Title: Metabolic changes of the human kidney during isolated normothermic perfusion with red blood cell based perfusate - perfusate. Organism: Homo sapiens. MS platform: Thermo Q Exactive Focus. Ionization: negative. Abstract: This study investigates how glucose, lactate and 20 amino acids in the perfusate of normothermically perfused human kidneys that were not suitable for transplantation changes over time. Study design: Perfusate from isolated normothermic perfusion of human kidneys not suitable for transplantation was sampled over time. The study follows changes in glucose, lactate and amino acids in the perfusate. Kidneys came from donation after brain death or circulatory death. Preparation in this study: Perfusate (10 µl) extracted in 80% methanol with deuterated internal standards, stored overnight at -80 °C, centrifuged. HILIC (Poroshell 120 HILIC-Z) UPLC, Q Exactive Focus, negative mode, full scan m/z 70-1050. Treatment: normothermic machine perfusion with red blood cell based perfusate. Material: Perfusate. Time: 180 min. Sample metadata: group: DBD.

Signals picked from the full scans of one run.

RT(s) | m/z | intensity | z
139 | 115.076 | 6.3e5 | -
142 | 134.865 | 4.8e5 | -
143 | 180.859 | 3.0e5 | -
157 | 353.160 | 7.7e5 | -
170 | 239.055 | 3.4e5 | 1
171 | 90.019 | 9.5e5 | -
190 | 151.026 | 1.4e7 | 1
191 | 135.031 | 1.4e7 | 1
194 | 171.008 | 3.6e6 | -
194 | 173.005 | 1.2e6 | -
195 | 187.003 | 4.0e5 | -
198 | 330.918 | 3.6e5 | -
199 | 158.939 | 8.6e5 | -
201 | 72.943 | 1.4e6 | -
201 | 87.972 | 9.9e5 | -
206 | 142.973 | 3.0e6 | -
206 | 140.976 | 2.9e6 | -
206 | 195.976 | 1.6e6 | -
206 | 193.979 | 1.3e6 | -
206 | 197.973 | 8.9e5 | -
206 | 252.941 | 4.0e5 | -
206 | 70.946 | 1.7e6 | -
206 | 144.970 | 9.7e5 | -
206 | 89.969 | 7.6e5 | -
206 | 123.949 | 5.8e5 | -
206 | 125.946 | 5.2e5 | -
206 | 198.954 | 3.9e5 | -
206 | 106.923 | 2.9e5 | -
207 | 108.920 | 3.1e5 | -
212 | 208.934 | 4.6e5 | -
216 | 163.840 | 3.2e5 | -
217 | 162.842 | 8.6e5 | -
218 | 166.835 | 4.3e5 | -
219 | 164.839 | 1.0e6 | -
219 | 165.837 | 3.3e5 | -
220 | 148.028 | 3.7e6 | 1
220 | 220.971 | 5.9e5 | -
222 | 174.964 | 6.3e5 | 1
222 | 238.912 | 4.5e5 | -
222 | 369.155 | 2.9e5 | 1
223 | 159.939 | 5.7e5 | -
225 | 160.935 | 2.3e6 | -
225 | 131.035 | 3.1e5 | 1
237 | 146.046 | 3.8e5 | -
241 | 134.895 | 1.6e7 | -
241 | 136.892 | 4.6e6 | -
241 | 135.894 | 1.6e6 | -
241 | 132.900 | 9.4e5 | -
241 | 135.971 | 3.7e5 | -
241 | 175.047 | 3.1e5 | -
241 | 112.051 | 7.3e6 | 1
241 | 137.892 | 4.0e5 | -
248 | 119.947 | 4.6e5 | -
285 | 146.966 | 2.3e6 | -
304 | 216.880 | 2.9e5 | -
325 | 91.031 | 8.1e6 | -
328 | 91.031 | 8.6e6 | -
331 | 91.031 | 8.9e6 | -
331 | 201.038 | 5.0e5 | -
331 | 182.066 | 1.4e6 | -
331 | 179.056 | 9.0e5 | -
332 | 190.052 | 9.1e6 | 1
332 | 187.042 | 6.3e6 | -
332 | 188.045 | 2.5e6 | -
332 | 189.048 | 2.3e6 | -
332 | 189.055 | 2.2e6 | 1
332 | 92.034 | 4.0e7 | -
332 | 90.028 | 1.1e7 | -
332 | 193.062 | 3.0e6 | -
332 | 158.072 | 9.5e5 | 1
332 | 188.052 | 5.2e5 | -
332 | 171.027 | 5.2e5 | -
332 | 185.076 | 4.8e5 | -
332 | 89.024 | 5.4e7 | -
332 | 91.031 | 9.1e6 | -
333 | 204.048 | 7.2e5 | -
333 | 187.048 | 5.9e5 | -
333 | 181.063 | 3.4e5 | -
336 | 174.037 | 3.7e5 | -
336 | 91.031 | 8.8e6 | -
336 | 180.059 | 3.5e5 | -
337 | 91.031 | 8.8e6 | -
337 | 186.045 | 1.5e6 | -
337 | 192.065 | 6.7e5 | -
339 | 186.103 | 2.3e6 | -
339 | 191.062 | 2.9e5 | -
340 | 147.092 | 1.1e6 | -
341 | 161.913 | 3.6e5 | -
342 | 91.031 | 7.7e6 | -
344 | 91.031 | 6.9e6 | -
346 | 91.031 | 6.9e6 | -
348 | 91.031 | 6.8e6 | -
413 | 103.040 | 7.2e5 | -
420 | 245.894 | 4.3e5 | -
421 | 243.899 | 1.2e6 | -
433 | 73.029 | 7.7e5 | -
466 | 186.103 | 1.4e6 | -
468 | 73.029 | 5.9e5 | -
472 | 222.076 | 9.1e5 | -
472 | 221.053 | 6.7e5 | -
472 | 224.073 | 2.9e5 | 1
475 | 249.095 | 9.3e5 | -
475 | 248.072 | 5.9e5 | -
478 | 185.076 | 4.5e5 | -
482 | 158.939 | 3.5e5 | -
486 | 246.121 | 4.2e5 | -
489 | 186.103 | 1.4e6 | -
490 | 217.048 | 1.7e6 | 1
496 | 146.046 | 1.5e6 | 1
498 | 128.035 | 1.2e6 | 1
499 | 181.071 | 4.9e6 | -
499 | 244.067 | 2.0e6 | -
499 | 241.093 | 4.5e5 | -
502 | 182.075 | 3.1e5 | -
502 | 171.066 | 6.5e5 | 1
504 | 185.056 | 6.1e5 | -
505 | 164.071 | 4.4e6 | 1
508 | 103.003 | 3.2e5 | -
517 | 130.087 | 1.0e7 | 1
519 | 247.050 | 3.7e5 | -
519 | 187.072 | 3.0e5 | 1
522 | 134.865 | 1.1e6 | -
522 | 136.891 | 6.6e5 | -
522 | 96.970 | 6.6e5 | -
524 | 186.103 | 1.4e6 | -
524 | 132.868 | 1.1e6 | -
530 | 123.021 | 4.3e5 | -
534 | 203.082 | 3.5e6 | 1
534 | 146.046 | 4.1e5 | 1
539 | 176.092 | 9.9e5 | 1
539 | 128.035 | 3.3e5 | 1
544 | 148.044 | 2.9e6 | -
561 | 833.883 | 2.9e5 | -
570 | 180.066 | 9.6e6 | 1
570 | 116.072 | 3.9e6 | 1
570 | 265.044 | 3.0e5 | 1
572 | 124.007 | 6.4e5 | -
572 | 229.119 | 3.1e5 | -
581 | 114.056 | 1.7e6 | 1
587 | 172.958 | 3.9e5 | -
588 | 128.035 | 4.2e5 | -
588 | 127.001 | 7.1e5 | -
589 | 231.023 | 3.9e5 | 1
593 | 141.017 | 1.4e7 | 1
593 | 146.046 | 2.6e6 | -
594 | 156.991 | 4.6e5 | 1
601 | 105.019 | 2.9e5 | -
603 | 234.975 | 3.6e5 | -
609 | 239.077 | 7.8e5 | 1
609 | 179.056 | 7.0e5 | -
609 | 242.051 | 3.0e5 | -
610 | 123.021 | 1.1e6 | -
616 | 135.030 | 2.8e5 | -
620 | 90.047 | 3.5e5 | -
623 | 105.019 | 2.8e5 | -
624 | 135.030 | 3.3e5 | -
624 | 128.035 | 2.9e5 | -
624 | 133.050 | 4.4e5 | 1
624 | 115.921 | 4.2e5 | -
624 | 247.990 | 3.3e5 | -
626 | 88.040 | 4.9e6 | -
626 | 91.050 | 3.2e6 | -
626 | 89.044 | 8.7e5 | -
626 | 203.028 | 6.5e5 | -
626 | 159.077 | 8.2e5 | 1
627 | 90.047 | 6.5e5 | -
627 | 121.029 | 6.1e5 | -
628 | 165.019 | 3.9e6 | -
628 | 173.009 | 3.3e6 | 1
628 | 129.019 | 9.3e5 | -
628 | 193.035 | 5.2e5 | -
629 | 166.022 | 3.2e5 | 1
630 | 118.051 | 5.2e6 | -
637 | 130.062 | 1.2e6 | 1
643 | 187.108 | 2.9e5 | 1
643 | 187.097 | 4.9e5 | 1
646 | 106.042 | 3.5e5 | -
648 | 131.046 | 1.8e6 | 1
648 | 145.014 | 9.9e5 | -
648 | 147.021 | 4.5e5 | -
648 | 146.017 | 3.2e5 | -
648 | 145.062 | 6.4e6 | -
649 | 104.035 | 4.0e6 | -
649 | 105.038 | 9.1e5 | -
649 | 146.065 | 7.7e5 | -
649 | 147.068 | 5.8e5 | -
649 | 103.003 | 3.4e5 | -
650 | 240.000 | 3.3e5 | -
650 | 195.051 | 1.5e6 | 1
650 | 106.042 | 4.0e5 | -
650 | 194.915 | 3.2e5 | -
650 | 461.077 | 2.8e5 | 1
653 | 111.009 | 3.5e5 | -
653 | 173.009 | 1.2e7 | 1
653 | 457.028 | 4.3e5 | 1
654 | 85.029 | 4.4e5 | -
654 | 354.993 | 6.2e5 | -
654 | 723.198 | 6.0e5 | -
655 | 129.019 | 3.3e6 | -
655 | 220.119 | 3.3e5 | -
655 | 352.996 | 1.1e6 | -
655 | 715.212 | 3.9e5 | 1
655 | 96.960 | 2.9e5 | -
657 | 357.103 | 2.2e7 | 1
657 | 348.000 | 1.6e7 | -
657 | 173.496 | 3.9e5 | -
658 | 120.038 | 8.5e5 | -
659 | 94.990 | 7.2e5 | -
660 | 173.995 | 6.5e5 | -
660 | 147.049 | 8.1e5 | -
660 | 350.001 | 4.3e5 | -
661 | 455.071 | 5.6e6 | 1
661 | 148.052 | 1.1e6 | -
661 | 149.056 | 5.9e5 | -
661 | 157.091 | 6.4e6 | -
661 | 172.998 | 1.7e6 | -
661 | 156.085 | 7.1e5 | -
662 | 347.002 | 9.2e6 | -
662 | 348.998 | 3.6e6 | -
662 | 96.960 | 2.7e6 | -
662 | 350.995 | 4.3e5 | -
662 | 351.997 | 3.6e5 | -
663 | 174.937 | 3.0e5 | -
664 | 389.050 | 5.3e6 | 1
667 | 96.960 | 4.8e6 | -
667 | 156.022 | 1.7e6 | 2
667 | 215.067 | 9.3e5 | -
667 | 315.049 | 6.8e5 | -
667 | 384.045 | 3.2e5 | 1
667 | 87.009 | 9.1e5 | -
668 | 313.052 | 5.6e6 | 1
668 | 172.900 | 1.3e6 | -
668 | 391.008 | 7.1e5 | -
668 | 426.997 | 5.1e5 | 1
669 | 464.991 | 4.9e5 | -
669 | 291.083 | 3.8e7 | 1
669 | 329.030 | 3.3e7 | 1
669 | 164.513 | 1.8e6 | 2
669 | 117.019 | 4.9e5 | 1
669 | 466.989 | 4.9e5 | -
670 | 164.011 | 1.6e7 | 1
671 | 174.898 | 1.3e6 | -
672 | 128.951 | 4.5e5 | -
673 | 172.901 | 1.2e6 | -
673 | 174.898 | 1.2e6 | -
673 | 333.022 | 6.5e5 | 1
673 | 351.011 | 4.6e5 | -
673 | 616.115 | 3.8e5 | -
675 | 145.050 | 4.7e5 | -
676 | 73.029 | 8.2e5 | -
676 | 112.985 | 4.2e5 | -
680 | 290.077 | 3.7e5 | -
681 | 387.997 | 3.2e5 | 1
682 | 288.072 | 2.2e7 | 1
682 | 270.062 | 4.6e5 | -
682 | 154.062 | 7.3e5 | 1
685 | 177.040 | 3.3e5 | 1
685 | 99.006 | 3.0e5 | -
685 | 563.182 | 3.9e6 | 1
685 | 503.161 | 2.0e6 | 1
686 | 347.102 | 1.3e6 | -
687 | 94.980 | 1.6e6 | -
688 | 346.099 | 1.0e7 | -
688 | 286.078 | 4.1e6 | 1
688 | 348.095 | 6.5e5 | 1
690 | 289.104 | 4.6e6 | 1
691 | 227.005 | 4.2e5 | -
692 | 194.905 | 7.2e5 | -
693 | 78.959 | 7.1e5 | -
694 | 175.061 | 6.3e5 | 1
694 | 455.081 | 4.7e5 | 1
694 | 387.080 | 4.4e5 | 1
694 | 178.972 | 3.0e5 | -
694 | 366.044 | 1.0e6 | -
694 | 166.983 | 7.6e5 | 1
694 | 176.936 | 3.5e5 | -
695 | 196.895 | 1.7e6 | -
695 | 194.946 | 1.2e6 | -
695 | 174.947 | 7.6e5 | -
695 | 180.900 | 5.0e5 | -
695 | 96.969 | 1.1e7 | -
696 | 78.959 | 8.1e5 | -
697 | 78.959 | 8.2e5 | -
699 | 174.893 | 5.8e5 | -
699 | 235.973 | 3.3e5 | -
699 | 272.924 | 9.5e5 | -
701 | 272.933 | 4.2e6 | 1
701 | 462.042 | 3.1e6 | -
701 | 291.083 | 4.2e5 | -
701 | 534.070 | 3.1e5 | -
701 | 448.897 | 2.2e6 | 1
701 | 465.068 | 4.5e5 | -
702 | 88.988 | 2.6e6 | -
702 | 392.876 | 2.9e6 | -
702 | 533.067 | 1.7e6 | -
702 | 147.030 | 4.6e5 | -
702 | 256.947 | 4.3e5 | -
702 | 290.897 | 1.0e6 | -
702 | 291.895 | 8.3e5 | -
702 | 408.835 | 3.8e5 | -
703 | 191.019 | 6.0e6 | -
703 | 406.840 | 8.6e5 | -
703 | 464.036 | 6.3e5 | -
703 | 292.892 | 4.1e5 | -
703 | 203.914 | 3.5e5 | -
703 | 78.958 | 2.1e6 | -
703 | 202.916 | 6.6e5 | -
703 | 186.103 | 3.5e5 | -
704 | 192.023 | 6.2e5 | -
704 | 358.905 | 5.9e5 | -
704 | 582.803 | 4.3e5 | -
704 | 372.889 | 4.6e5 | -
704 | 174.956 | 9.8e8 | -
704 | 156.946 | 1.5e8 | -
704 | 203.415 | 1.0e6 | -
704 | 975.296 | 3.0e5 | -
705 | 176.960 | 1.2e7 | -
705 | 527.887 | 1.8e6 | -
705 | 703.848 | 6.4e5 | 1
705 | 703.348 | 3.5e5 | -
705 | 713.835 | 2.8e5 | -
705 | 185.941 | 4.7e5 | -
706 | 175.959 | 1.1e7 | -
706 | 80.974 | 2.4e6 | -
706 | 790.826 | 1.9e6 | -
706 | 528.888 | 1.7e6 | -
706 | 157.949 | 1.6e6 | -
706 | 819.370 | 6.4e5 | -
706 | 138.935 | 3.8e5 | -
706 | 76.979 | 3.1e5 | -
706 | 350.920 | 3.2e8 | -
706 | 702.845 | 6.6e6 | -
706 | 158.950 | 1.4e6 | -
706 | 256.938 | 1.4e6 | -
706 | 638.005 | 1.4e6 | -
706 | 175.015 | 1.3e6 | -
706 | 432.903 | 5.8e5 | -
706 | 583.801 | 5.0e5 | -
706 | 643.409 | 3.5e5 | -
706 | 86.974 | 3.0e5 | -
706 | 175.008 | 3.0e5 | -
706 | 554.844 | 2.9e5 | 2
706 | 759.934 | 2.9e5 | -
706 | 526.884 | 4.5e7 | -
706 | 878.805 | 1.9e6 | -
706 | 372.902 | 1.8e6 | -
706 | 372.878 | 3.6e5 | -
707 | 78.958 | 2.4e6 | -
707 | 407.838 | 1.1e6 | -
707 | 614.865 | 1.0e6 | -
707 | 175.020 | 2.0e6 | -
707 | 200.953 | 7.7e5 | -
707 | 907.349 | 4.7e5 | -
707 | 799.338 | 3.6e5 | -
707 | 351.923 | 8.1e6 | -
707 | 374.866 | 4.1e5 | -
708 | 352.924 | 7.4e6 | -
708 | 174.895 | 2.3e6 | -
708 | 887.319 | 6.8e5 | -
708 | 284.896 | 5.4e5 | -
708 | 156.894 | 3.8e5 | -
708 | 426.020 | 3.6e5 | -
708 | 176.655 | 2.9e5 | -
708 | 548.866 | 8.1e5 | -
708 | 351.095 | 5.1e5 | -
708 | 450.875 | 3.8e5 | -
708 | 466.863 | 3.5e5 | 1
709 | 234.923 | 1.8e6 | -
709 | 726.791 | 7.4e5 | -
709 | 966.785 | 6.5e5 | -
709 | 550.829 | 5.9e5 | -
709 | 731.390 | 4.9e5 | -
709 | 174.892 | 1.8e6 | -
709 | 444.031 | 1.5e6 | -
709 | 583.974 | 9.0e5 | -
709 | 156.998 | 4.7e5 | -
709 | 156.999 | 3.5e5 | -
710 | 96.969 | 1.9e6 | -
710 | 275.881 | 3.2e5 | -
710 | 252.933 | 7.5e5 | -
710 | 460.860 | 4.3e5 | -
711 | 78.958 | 1.9e6 | -
712 | 174.907 | 5.0e5 | -
712 | 175.005 | 4.0e5 | -
713 | 274.881 | 2.4e6 | -
713 | 78.959 | 1.8e6 | -
713 | 73.029 | 8.1e5 | -
714 | 463.044 | 5.9e5 | -
714 | 87.009 | 4.7e5 | -
715 | 332.910 | 4.3e5 | -
716 | 174.895 | 1.3e6 | -
717 | 78.959 | 9.9e5 | -
719 | 175.017 | 1.1e6 | -
720 | 78.958 | 9.1e5 | -
720 | 174.891 | 4.3e5 | -
721 | 78.958 | 1.0e6 | -
721 | 175.020 | 8.1e5 | -
722 | 73.029 | 7.6e5 | -
723 | 174.896 | 8.4e5 | -
723 | 305.875 | 5.0e5 | 2
